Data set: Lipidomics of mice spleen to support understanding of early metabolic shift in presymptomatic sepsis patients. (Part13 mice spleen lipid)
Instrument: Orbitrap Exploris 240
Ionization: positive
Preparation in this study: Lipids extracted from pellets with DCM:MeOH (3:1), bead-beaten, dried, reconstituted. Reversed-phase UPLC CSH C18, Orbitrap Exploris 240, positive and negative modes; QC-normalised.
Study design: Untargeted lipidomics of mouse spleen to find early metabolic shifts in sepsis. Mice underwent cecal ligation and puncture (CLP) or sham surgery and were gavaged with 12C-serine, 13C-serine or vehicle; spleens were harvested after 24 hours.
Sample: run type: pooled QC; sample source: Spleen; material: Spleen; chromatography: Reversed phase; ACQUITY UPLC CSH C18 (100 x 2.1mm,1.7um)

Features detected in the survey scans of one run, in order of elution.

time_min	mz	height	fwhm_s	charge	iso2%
6.33	707.169	2.4e6	7	1	-
6.33	758.276	1.5e6	7	1	63
6.33	729.231	9.2e5	5	-	-
6.33	710.168	5.8e5	7	1	-
6.33	917.197	3.4e5	6	-	-
6.34	890.575	4.2e5	5	1	-
6.35	819.172	2.6e6	6	1	68
6.35	968.260	1.3e6	8	-	-
6.35	841.153	8.6e5	8	1	67
6.35	731.122	4.9e5	5	1	-
6.35	926.251	3.2e5	8	1	71
6.36	912.197	4.4e6	6	1	72
6.36	864.228	2.7e6	7	1	65
6.36	768.553	2.5e6	7	1	15
6.36	969.261	1.5e6	6	1	37
6.36	940.228	1.3e6	6	1	82
6.36	740.547	1.0e6	6	1	-
6.36	801.162	9.8e5	7	1	63
6.36	681.472	8.4e5	5	1	-
6.36	857.129	8.3e5	6	1	59
6.36	729.121	7.2e5	5	-	-
6.36	954.242	6.4e5	5	1	91
6.36	730.125	5.9e5	6	-	-
6.36	739.526	3.7e5	5	-	-
6.37	726.531	1.9e6	6	1	17
6.37	804.551	1.2e6	6	1	-
6.37	933.127	3.2e5	6	1	92
6.40	986.216	1.1e6	12	1	87
6.40	730.209	7.2e5	6	1	42
6.40	786.528	3.9e5	7	1	-
6.41	714.507	4.7e5	7	1	-
6.41	1014.248	3.4e5	7	1	91
6.42	450.431	1.1e6	6	1	-
6.43	648.254	3.5e5	7	-	-
6.45	856.585	6.3e5	10	-	-
6.46	654.247	1.3e6	7	-	-
6.46	630.215	1.1e6	9	1	-
6.46	655.248	9.2e5	7	1	25
6.47	522.151	6.6e5	6	-	-
6.47	647.145	4.8e5	6	1	51
6.47	523.151	3.7e5	6	-	-
6.48	760.201	3.6e6	6	1	52
6.48	519.139	1.1e6	10	1	33
6.48	878.241	4.1e5	4	1	83
6.48	788.232	3.7e5	6	-	-
6.49	560.903	3.6e5	9	-	-
6.49	789.233	3.3e5	6	-	-
6.50	893.258	1.3e6	7	1	48
6.51	445.120	1.1e6	10	-	-
6.51	871.569	7.0e5	12	1	-
6.51	446.121	5.3e5	9	-	-
6.51	482.405	3.3e5	29	-	-
6.52	716.229	1.6e6	9	1	48
6.52	892.258	1.3e6	7	-	-
6.52	841.196	8.3e5	6	-	-
6.52	719.228	6.5e5	6	-	-
6.52	888.595	4.2e5	8	-	-
6.53	593.158	1.0e6	6	-	-
6.53	670.239	7.1e5	9	-	-
6.53	594.158	6.8e5	5	-	-
6.53	780.230	4.6e5	20	-	-
6.54	758.276	3.8e6	8	1	56
6.54	579.106	3.5e6	7	1	40
6.54	475.004	1.5e6	7	-	-
6.54	203.086	1.0e6	8	-	-
6.54	684.202	7.0e5	8	-	-
6.55	748.259	1.3e6	8	1	19
6.55	612.163	1.1e6	7	-	-
6.55	791.122	4.4e5	7	1	-
6.55	747.219	3.3e5	7	-	-
6.55	400.985	3.2e5	5	-	-
6.56	202.078	4.2e6	8	1	-
6.56	769.140	1.4e6	7	1	55
6.56	476.003	7.7e5	7	-	-
6.56	727.234	7.4e5	7	-	-
6.56	477.001	6.0e5	6	-	-
6.56	523.097	5.3e5	7	-	-
6.56	359.029	3.9e5	7	-	-
6.58	655.195	1.6e6	7	1	48
6.58	704.277	4.7e5	7	-	-
6.58	614.162	4.3e5	5	-	-
6.58	601.133	3.5e5	5	-	-
6.59	376.395	4.9e5	4	-	-
6.59	746.221	3.3e5	7	-	-
6.60	747.259	2.8e6	10	-	-
6.60	613.164	5.0e5	7	-	-
6.60	797.530	3.6e5	12	-	-
6.60	845.120	3.4e5	8	-	-
6.61	792.576	1.3e6	10	1	-
6.61	775.549	8.6e5	5	1	-
6.61	339.289	4.9e5	7	-	-
6.61	893.300	4.4e5	10	-	-
6.62	570.548	3.7e6	6	1	9
6.62	742.562	2.6e6	5	1	-
6.62	798.527	2.3e6	5	1	-
6.62	738.507	8.6e5	7	1	-
6.62	857.588	3.5e5	18	-	-
6.62	722.512	3.3e5	5	-	-
6.62	569.541	3.2e5	5	-	-
6.63	816.590	4.6e6	7	1	22
6.63	794.570	3.5e6	8	1	20
6.63	730.538	3.0e6	7	1	15
6.63	812.544	1.0e6	7	1	71
6.63	740.559	8.1e5	14	1	-
6.63	836.543	6.7e5	7	1	-
6.63	772.549	4.4e5	7	-	-
6.63	778.538	3.3e5	7	-	-
6.64	706.539	1.3e6	7	1	17
6.64	768.552	8.1e5	8	-	-
6.64	659.491	7.7e5	8	2	-
6.64	714.507	7.3e5	8	-	-
6.64	842.590	5.9e5	7	1	23
6.64	214.918	4.6e5	8	-	-
6.64	835.594	3.9e5	14	-	-
6.65	369.352	3.8e6	11	1	-
6.65	858.601	1.6e6	8	-	-
6.65	746.513	6.1e5	8	-	-
6.65	776.519	3.5e5	3	-	-
6.65	860.607	3.5e5	7	-	-
6.65	755.557	3.3e5	4	-	-
6.66	718.537	7.1e5	8	1	-
6.66	824.543	6.4e5	6	1	-
6.66	371.241	4.7e5	16	-	-
6.66	972.165	4.7e5	7	1	71
6.66	892.300	4.0e5	7	-	-
6.66	786.529	3.7e5	7	-	-
6.67	716.559	1.3e6	8	1	-
6.67	752.521	4.0e5	8	1	-
6.67	742.041	3.7e5	3	-	-
6.68	371.264	3.3e6	4	2	-
6.68	762.507	2.9e6	6	1	-
6.68	859.604	8.7e5	7	-	-
6.68	881.283	5.8e5	9	-	-
6.68	770.529	4.3e5	5	1	-
6.68	798.567	4.0e5	7	1	-
6.68	715.511	3.9e5	10	-	-
6.68	391.778	3.6e5	3	2	-
6.70	904.591	1.6e6	7	1	17
6.70	331.248	5.1e5	8	-	-
6.70	730.029	5.0e5	4	1	-
6.70	690.543	3.6e5	9	-	-
6.70	769.555	3.4e5	7	-	-
6.70	909.548	3.4e5	3	-	-
6.70	715.061	3.3e5	5	2	-
6.71	722.548	2.3e6	4	2	-
6.71	1000.268	1.7e6	7	1	80
6.71	986.217	9.1e5	7	1	73
6.71	696.497	9.1e5	7	1	-
6.71	439.997	3.3e5	6	3	-
6.72	780.554	1.1e6	9	1	-
6.72	1074.334	4.5e5	3	2	-
6.72	803.497	3.4e5	6	-	-
6.73	389.397	4.0e5	65	-	-
6.73	774.545	4.0e5	10	-	-
6.74	1406.143	2.2e6	4	1	40
6.74	787.527	9.5e5	8	1	-
6.74	841.526	6.9e5	5	1	-
6.74	855.515	3.7e5	6	1	-
6.75	911.566	3.8e5	4	-	-
6.76	928.591	2.5e6	5	1	15
6.76	741.528	2.0e6	8	1	14
6.76	685.565	5.2e5	3	1	-
6.76	802.492	4.7e5	6	-	-
6.76	870.479	3.3e5	6	1	-
6.77	864.230	1.5e6	6	1	67
6.77	892.256	1.1e6	5	1	74
6.77	520.225	9.8e5	7	1	28
6.77	893.192	4.3e5	6	-	-
6.77	841.152	4.0e5	5	1	65
6.77	580.193	3.2e5	7	1	37
6.78	836.199	4.4e6	6	1	67
6.78	801.162	6.5e5	7	1	86
6.78	894.193	4.4e5	6	1	63
6.78	878.243	4.3e5	5	1	79
6.79	640.232	2.4e6	6	1	47
6.79	867.227	4.7e5	6	1	-
6.80	629.195	3.4e5	43	-	-
6.81	828.551	4.3e6	7	1	20
6.81	740.522	1.9e6	9	-	-
6.81	890.525	3.4e5	8	1	-
6.82	844.526	1.1e6	7	1	22
6.82	790.576	8.0e5	8	1	-
6.85	770.570	1.0e6	10	1	22
6.86	968.259	2.2e6	12	1	79
6.86	910.218	1.6e6	17	1	-
6.86	954.244	1.1e6	13	1	82
6.86	933.126	7.3e5	9	1	78
6.86	918.148	4.4e5	10	-	-
6.86	919.150	4.3e5	11	1	-
6.87	917.144	4.7e5	10	-	-
6.88	940.228	2.4e6	11	1	75
6.88	772.528	2.1e6	7	1	20
6.90	728.520	1.1e6	9	1	-
6.90	812.323	4.1e5	6	1	52
6.92	1164.138	6.9e5	7	1	-
6.92	1076.286	4.4e5	15	-	-
6.92	1221.200	3.5e5	7	1	68
6.96	760.201	1.6e6	7	1	59
6.96	788.233	3.5e5	7	1	58
6.98	680.481	4.2e5	7	1	-
6.99	1000.269	7.4e5	8	1	87
6.99	812.544	5.8e5	9	1	-
7.00	986.216	1.7e6	13	1	-
7.00	989.215	9.0e5	12	1	26
7.00	966.280	3.6e5	7	1	-
7.00	938.252	3.2e5	6	-	-
7.01	1014.249	5.2e5	7	1	71
7.01	1075.288	4.8e5	14	-	-
7.01	1074.287	4.4e5	14	-	-
7.01	737.641	3.3e5	9	-	-
7.03	988.215	1.4e6	14	-	-
7.03	1042.278	7.2e5	11	1	-
7.03	1045.277	3.9e5	11	-	-
7.03	790.538	3.4e5	10	1	-
7.05	854.569	4.7e5	10	1	18
7.06	858.526	9.8e5	9	1	20
7.07	686.219	1.6e6	9	1	50
7.07	907.313	7.1e5	21	-	-
7.07	874.491	6.8e5	8	1	14
7.08	729.590	1.1e6	9	-	-
7.08	747.188	3.8e5	8	-	-
7.09	736.513	3.3e5	9	-	-
7.11	730.595	5.6e5	9	-	-
7.11	892.301	3.7e5	28	-	-
7.17	746.189	1.3e6	8	-	-
7.17	758.277	8.7e5	6	-	-
7.17	299.062	7.0e5	8	-	-
7.17	300.145	4.5e5	66	-	-
7.18	745.191	1.4e6	7	-	-
7.18	429.089	1.4e6	7	1	26
7.18	766.190	1.0e6	7	-	-
7.18	445.120	8.7e5	8	1	-
7.18	767.187	8.0e5	7	1	-
7.18	759.279	7.5e5	5	-	-
7.18	749.216	4.6e5	7	1	98
7.18	373.099	3.6e5	7	-	-
7.18	790.301	3.5e5	8	-	-
7.18	816.507	3.5e5	8	1	-
7.18	285.010	3.2e5	7	-	-
7.19	800.322	3.8e6	7	1	52
7.19	786.311	3.1e6	7	1	60
7.19	355.070	1.3e6	8	1	19
7.19	359.029	1.0e6	8	1	-
7.19	771.274	8.5e5	7	-	-
7.19	864.232	6.0e5	8	1	-
7.19	651.145	4.9e5	7	-	-
7.19	652.148	4.3e5	7	-	-
7.19	729.235	3.9e5	7	-	-
7.19	684.204	3.8e5	7	-	-
7.19	225.043	3.5e5	8	-	-
7.20	790.247	2.4e6	7	-	-
7.20	791.249	2.0e6	7	-	-
7.20	836.199	1.7e6	10	1	66
7.20	792.248	1.7e6	6	1	23
7.20	765.192	1.3e6	8	-	-
7.20	785.285	9.0e5	8	-	-
7.20	766.574	8.0e5	14	1	-
7.20	268.979	4.6e5	7	-	-
7.20	519.138	3.6e5	10	-	-
7.21	609.327	3.2e5	7	-	-
7.22	816.264	7.3e5	7	1	85
7.22	968.262	7.2e5	5	1	81
7.22	454.462	5.3e5	8	-	-
7.22	866.227	3.8e5	8	-	-
7.23	940.232	4.1e5	6	1	-
7.24	906.315	1.2e6	18	-	-
7.24	912.207	9.4e5	8	1	88
7.24	910.220	7.4e5	7	1	-
7.24	931.530	4.4e5	4	-	-
7.25	754.536	3.2e6	18	1	-
7.25	925.515	1.6e6	7	1	-
7.25	738.508	7.1e5	8	1	-
7.25	371.241	4.3e5	5	-	-
7.25	993.498	3.9e5	6	-	-
7.26	909.545	2.5e6	8	1	-
7.26	908.316	8.8e5	9	-	-
7.26	884.614	4.6e5	6	-	-
7.26	819.279	4.3e5	31	-	-
7.27	742.578	8.8e5	8	-	-
7.27	960.651	3.5e5	4	-	-
7.29	1000.266	8.9e5	10	-	-
7.29	932.623	7.7e5	6	-	-
7.29	840.626	5.5e5	12	-	-
7.31	1192.328	5.0e5	5	2	-
7.31	768.546	4.0e5	8	-	-
7.32	930.610	1.2e6	10	1	-
7.32	933.626	4.9e5	6	-	-
7.32	743.580	4.8e5	12	-	-
7.33	866.526	1.3e6	10	1	-
7.33	762.531	1.3e6	11	1	-
7.33	783.449	1.2e6	7	-	-
7.33	203.086	1.1e6	16	-	-
7.33	786.504	1.0e6	8	1	-
7.33	793.557	9.9e5	8	2	-
7.33	1001.266	9.5e5	8	1	65
7.33	411.263	9.5e5	5	-	-
7.33	410.762	9.5e5	9	-	-
7.33	856.663	6.2e5	9	-	-
7.33	227.451	3.9e5	13	-	-
7.34	805.049	1.3e6	8	-	-
7.34	1218.324	6.9e5	6	2	-
7.34	729.589	6.2e5	8	-	-
7.34	1226.821	5.7e5	4	-	-
7.34	835.536	5.5e5	7	-	-
7.34	1219.833	5.5e5	5	-	-
7.34	1195.831	4.7e5	3	-	-
7.34	1074.290	4.6e5	7	-	-
7.34	771.515	4.6e5	18	-	-
7.34	802.473	4.1e5	7	-	-
7.35	862.289	1.5e6	7	1	52
7.35	801.545	1.3e6	7	2	-
7.35	941.549	1.0e6	3	-	-
7.35	1184.331	8.4e5	6	2	-
7.35	966.529	6.7e5	7	-	-
7.35	889.525	4.7e5	10	-	-
7.36	872.538	8.7e5	9	1	-
7.36	802.549	7.5e5	9	-	-
7.36	934.513	4.7e5	7	-	-
7.37	1219.334	7.0e5	6	-	-
7.37	841.624	6.6e5	10	-	-
7.37	704.524	3.8e5	9	-	-
7.38	768.591	2.4e6	9	1	15
7.38	855.662	6.3e5	10	-	-
7.38	884.614	5.6e5	5	-	-
7.38	868.527	3.9e5	3	-	-
7.38	987.219	3.6e5	7	-	-
7.38	707.542	3.3e5	10	-	-
7.39	770.511	9.7e5	16	-	-
7.39	938.534	6.1e5	6	1	-
7.42	986.218	4.2e5	7	-	-
7.42	371.241	3.3e5	14	-	-
7.44	722.513	1.0e6	8	1	-
7.45	680.481	6.9e5	7	-	-
7.46	906.314	6.0e5	10	-	-
7.46	907.314	5.5e5	11	-	-
7.47	878.287	4.1e5	4	-	-
7.47	1064.218	3.3e5	7	-	-
7.48	659.528	1.1e6	7	1	-
7.48	586.439	8.2e5	7	1	-
7.48	681.484	4.0e5	8	-	-
7.49	299.062	3.3e5	10	-	-
7.50	754.575	7.4e5	9	-	-
7.51	788.233	1.3e6	7	1	60
7.51	224.128	1.1e6	108	-	-
7.51	767.563	9.0e5	7	-	-
7.51	881.594	6.9e5	7	-	-
7.51	821.262	5.6e5	6	1	-
7.52	878.243	1.8e6	6	1	-
7.52	577.519	8.3e5	9	1	-
7.52	689.217	7.0e5	8	-	-
7.52	558.486	5.9e5	7	-	-
7.52	727.572	4.2e5	10	-	-
7.54	864.230	1.6e6	6	1	86
7.54	893.256	8.0e5	7	-	-
7.54	834.220	5.7e5	6	-	-
7.54	355.070	4.1e5	6	-	-
7.54	803.163	4.0e5	3	-	-
7.55	766.562	1.7e6	8	-	-
7.55	536.504	1.7e6	7	1	-
7.55	880.591	1.2e6	8	-	-
7.55	868.241	8.6e5	6	1	-
7.55	892.538	6.5e5	16	-	-
7.55	892.259	6.1e5	6	-	-
7.55	774.544	5.9e5	8	1	-
7.55	835.215	5.5e5	6	-	-
7.55	866.643	4.7e5	6	-	-
7.55	389.397	4.2e5	12	-	-
7.55	755.579	4.1e5	7	-	-
7.55	841.152	3.8e5	6	1	76
7.56	686.219	3.0e6	9	1	46
7.56	846.540	1.4e6	11	1	-
7.56	518.493	9.0e5	7	-	-
7.56	972.166	4.0e5	6	-	-
7.57	722.553	2.5e6	7	1	15
7.57	912.200	9.1e5	9	1	75
7.57	519.497	5.7e5	7	-	-
7.57	850.493	4.8e5	8	-	-
7.57	857.128	4.1e5	7	1	-
7.57	629.196	4.0e5	12	-	-
7.57	802.549	3.2e5	7	-	-
7.58	700.573	4.5e6	7	1	14
7.58	834.528	1.2e6	8	1	-
7.58	802.162	6.6e5	8	-	-
7.58	1061.237	6.1e5	5	-	-
7.58	915.196	4.1e5	7	-	-
7.59	818.606	1.4e6	8	1	-
7.59	808.508	9.9e5	9	-	-
7.59	738.528	7.8e5	5	1	-
7.59	682.563	5.6e5	8	1	-
7.60	720.552	1.8e6	8	-	-
7.60	398.762	1.0e6	10	-	-
7.60	297.082	4.6e5	17	-	-
7.60	1062.226	4.0e5	16	-	-
7.61	792.585	1.2e6	9	-	-
7.61	848.544	1.2e6	10	-	-
7.61	759.689	8.7e5	7	-	-
7.61	1207.839	5.2e5	4	-	-
7.61	1060.238	4.9e5	7	-	-
7.62	770.062	1.2e6	7	2	-
7.62	831.657	9.6e5	9	1	-
